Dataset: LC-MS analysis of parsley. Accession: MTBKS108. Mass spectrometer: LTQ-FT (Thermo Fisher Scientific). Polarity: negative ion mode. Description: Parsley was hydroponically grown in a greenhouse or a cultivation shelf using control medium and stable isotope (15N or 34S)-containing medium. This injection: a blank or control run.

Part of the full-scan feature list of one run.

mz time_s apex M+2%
613.920 5674 1.1e3 -
751.778 5674 9.3e2 -
569.370 5674 9.1e2 -
599.416 5677 1.0e3 -
381.301 5679 8.4e2 -
573.324 5682 9.3e2 -
743.466 5682 8.6e2 -
736.659 5685 2.5e3 -
480.433 5685 2.5e3 -
613.879 5685 2.4e3 -
442.000 5685 1.7e3 -
552.497 5685 1.6e3 -
409.259 5685 1.4e3 -
789.273 5685 1.2e3 -
502.272 5685 8.9e2 -
424.999 5685 8.0e2 -
581.589 5691 3.1e3 -
705.450 5691 2.1e3 -
408.269 5691 1.8e3 -
430.974 5691 1.2e3 -
1227.766 5691 1.2e3 -
295.228 5691 1.2e3 -
551.505 5691 1.1e3 -
571.349 5691 8.4e2 -
650.018 5694 2.9e3 -
526.211 5694 2.6e3 -
442.015 5694 1.3e3 -
811.474 5694 1.2e3 -
537.380 5698 8.2e2 -
526.178 5701 2.7e3 -
581.564 5701 2.6e3 -
794.477 5701 2.3e3 -
552.486 5701 1.5e3 -
524.194 5701 1.5e3 -
736.642 5701 1.3e3 -
758.501 5701 9.0e2 -
980.941 5701 8.7e2 -
408.269 5704 1.6e3 -
293.180 5704 1.0e3 -
526.200 5707 3.1e3 -
849.997 5707 1.7e3 -
789.285 5707 1.2e3 -
650.005 5709 3.0e3 -
480.443 5709 2.3e3 -
613.896 5709 2.2e3 -
552.506 5709 1.9e3 -
369.301 5709 1.0e3 -
381.040 5709 9.5e2 -
1004.537 5712 1.2e3 -
442.008 5715 1.5e3 -
409.266 5715 1.2e3 -
367.286 5721 2.5e3 -
736.642 5721 2.2e3 -
480.428 5721 2.1e3 -
441.991 5721 1.7e3 -
552.485 5721 1.6e3 -
789.261 5721 1.0e3 -
502.260 5721 9.9e2 -
327.254 5721 9.9e2 -
690.604 5724 2.0e3 -
751.568 5724 1.0e3 -
649.981 5727 3.1e3 -
1104.936 5727 1.7e3 -
1348.937 5727 1.4e3 -
381.027 5727 8.5e2 -
627.412 5730 8.7e2 -
690.582 5733 1.0e3 -
599.417 5733 8.5e2 -
527.396 5733 8.4e2 -
526.165 5736 2.3e3 -
1381.154 5736 2.1e3 -
581.549 5736 2.0e3 -
690.594 5736 2.0e3 -
613.855 5736 1.6e3 -
480.413 5736 1.5e3 -
552.473 5736 1.4e3 -
249.150 5736 1.2e3 -
1004.492 5736 1.2e3 -
908.960 5736 8.5e2 -
507.274 5736 8.4e2 -
581.604 5745 1.5e3 -
764.466 5745 1.0e3 -
480.458 5745 1.0e3 -
564.724 5745 1.0e3 -
650.033 5745 9.7e2 -
526.222 5745 9.5e2 -
834.521 5745 9.1e2 -
449.945 5745 9.1e2 -
517.598 5745 8.2e2 -
520.971 5745 8.1e2 -
524.193 5747 3.1e3 -
1381.200 5747 2.8e3 -
650.006 5747 2.8e3 -
1102.776 5747 2.8e3 -
836.478 5747 2.7e3 -
654.275 5747 2.3e3 -
690.615 5747 2.1e3 -
570.199 5747 2.0e3 -
480.439 5747 2.0e3 -
542.204 5747 2.0e3 -
748.471 5747 1.9e3 -
442.007 5747 1.7e3 -
1004.529 5747 1.6e3 -
1227.748 5747 1.4e3 -
1343.900 5747 1.3e3 -
517.349 5747 1.3e3 -
620.182 5747 1.2e3 -
776.511 5747 1.2e3 -
960.968 5747 1.2e3 -
482.428 5747 1.2e3 -
516.234 5747 1.2e3 -
751.778 5747 1.1e3 -
409.258 5747 1.1e3 -
1129.420 5747 1.0e3 -
844.095 5747 1.0e3 -
1093.748 5747 1.0e3 -
478.188 5747 9.9e2 -
1365.974 5747 9.3e2 -
681.961 5747 8.5e2 -
750.994 5747 8.2e2 -
381.040 5747 8.1e2 -
526.198 5750 2.8e3 -
613.896 5750 2.2e3 -
445.208 5753 8.0e2 -
649.971 5759 1.7e3 -
409.249 5759 1.2e3 -
602.171 5759 1.1e3 -
1194.925 5759 8.0e2 -
690.605 5761 2.4e3 -
613.874 5761 2.3e3 -
551.505 5761 1.0e3 -
920.794 5761 8.9e2 -
480.433 5764 3.0e3 -
552.496 5764 2.5e3 -
690.622 5764 2.4e3 -
1104.978 5764 2.1e3 -
436.344 5764 2.1e3 -
441.996 5764 1.9e3 -
409.260 5764 1.9e3 -
849.990 5764 1.7e3 -
920.821 5764 1.4e3 -
789.280 5764 1.4e3 -
502.272 5764 1.3e3 -
381.035 5764 1.1e3 -
481.782 5764 8.2e2 -
957.137 5764 8.1e2 -
613.887 5767 2.6e3 -
736.661 5767 2.6e3 -
397.333 5770 9.0e2 -
817.515 5773 1.4e3 -
336.255 5776 1.1e3 -
523.365 5779 8.1e2 -
297.244 5782 1.8e3 -
409.253 5784 1.3e3 -
1348.936 5784 1.2e3 -
895.948 5784 8.2e2 -
849.955 5787 1.4e3 -
381.024 5787 9.7e2 -
526.173 5790 2.7e3 -
480.420 5790 1.9e3 -
526.160 5790 1.2e3 -
271.228 5790 1.1e3 -
581.543 5790 1.0e3 -
480.407 5790 9.6e2 -
649.954 5790 9.5e2 -
545.210 5790 8.9e2 -
502.258 5790 8.7e2 -
413.328 5790 8.3e2 -
736.647 5793 2.3e3 -
408.269 5793 1.7e3 -
1104.956 5793 1.7e3 -
849.973 5793 1.6e3 -
520.341 5793 1.5e3 -
502.266 5793 1.2e3 -
424.995 5793 8.3e2 -
1078.767 5799 2.9e3 -
786.445 5799 1.5e3 -
1080.768 5799 1.2e3 -
681.961 5799 8.3e2 -
784.449 5802 2.0e3 -
781.955 5802 1.3e3 -
602.170 5802 8.1e2 -
794.478 5805 2.4e3 -
409.266 5805 1.1e3 -
502.280 5805 8.8e2 -
836.477 5805 8.3e2 -
480.442 5808 2.2e3 -
613.894 5808 2.1e3 -
442.007 5808 1.6e3 -
849.993 5808 1.5e3 -
920.824 5808 1.2e3 -
381.042 5808 9.1e2 -
425.008 5808 8.6e2 -
1381.207 5811 2.2e3 -
526.190 5811 2.0e3 -
1094.931 5811 1.3e3 -
1227.747 5811 1.2e3 -
995.940 5811 8.7e2 -
408.269 5813 1.6e3 -
613.886 5813 1.6e3 -
